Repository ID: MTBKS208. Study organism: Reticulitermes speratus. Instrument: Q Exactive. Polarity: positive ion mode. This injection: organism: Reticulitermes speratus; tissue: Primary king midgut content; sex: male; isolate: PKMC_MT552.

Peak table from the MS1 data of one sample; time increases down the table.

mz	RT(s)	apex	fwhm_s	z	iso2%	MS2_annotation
632.5282	2124	1.8e5	11	-	-
423.2753	2124	1.3e5	15	-	-
813.6254	2124	1.1e5	28	1	-
889.6001	2124	1.1e5	23	1	-
259.1903	2126	2.3e5	3417	-	-	C14H27O4+
694.4970	2126	1.9e5	14	1	-
607.3910	2126	1.5e5	9	-	-
403.2035	2126	1.4e5	195	-	-
680.4809	2129	1.6e7	14	1	11
663.4542	2129	1.3e7	14	1	11
701.4100	2129	4.7e6	14	1	13
708.5125	2129	1.4e6	14	1	13
685.4359	2129	1.3e6	14	1	13
723.5118	2129	8.2e5	11	1	12
867.6677	2129	3.5e5	21	1	19
603.5353	2129	2.9e5	11	1	-
763.5276	2129	2.9e5	11	2	-
866.4617	2129	2.1e5	13	1	42
726.4633	2129	1.6e5	11	1	-
800.4749	2129	1.4e5	13	1	-
541.2689	2129	1.2e5	19	-	-
744.5547	2131	2.6e7	11	1	12
766.5363	2131	3.6e6	13	1	13
782.5103	2131	2.9e6	11	1	17
804.4925	2131	5.4e5	13	1	15
788.5181	2131	5.1e5	13	1	13
828.5077	2131	5.1e5	13	1	13
473.1322	2131	3.2e5	15	-	-
844.4796	2131	2.7e5	13	1	27
850.4896	2131	2.4e5	13	1	-
843.4744	2131	2.3e5	11	-	-
1488.1014	2131	2.1e5	9	1	-
457.1583	2131	2.1e5	378	1	-
888.5964	2131	2.0e5	23	-	-
812.6226	2131	1.9e5	29	-	-
820.4648	2131	1.6e5	11	1	-
489.8164	2131	1.5e5	60	2	-
817.3996	2131	1.3e5	14	-	-
608.5252	2131	1.1e5	21	-	-
763.6204	2133	1.2e5	13	1	-
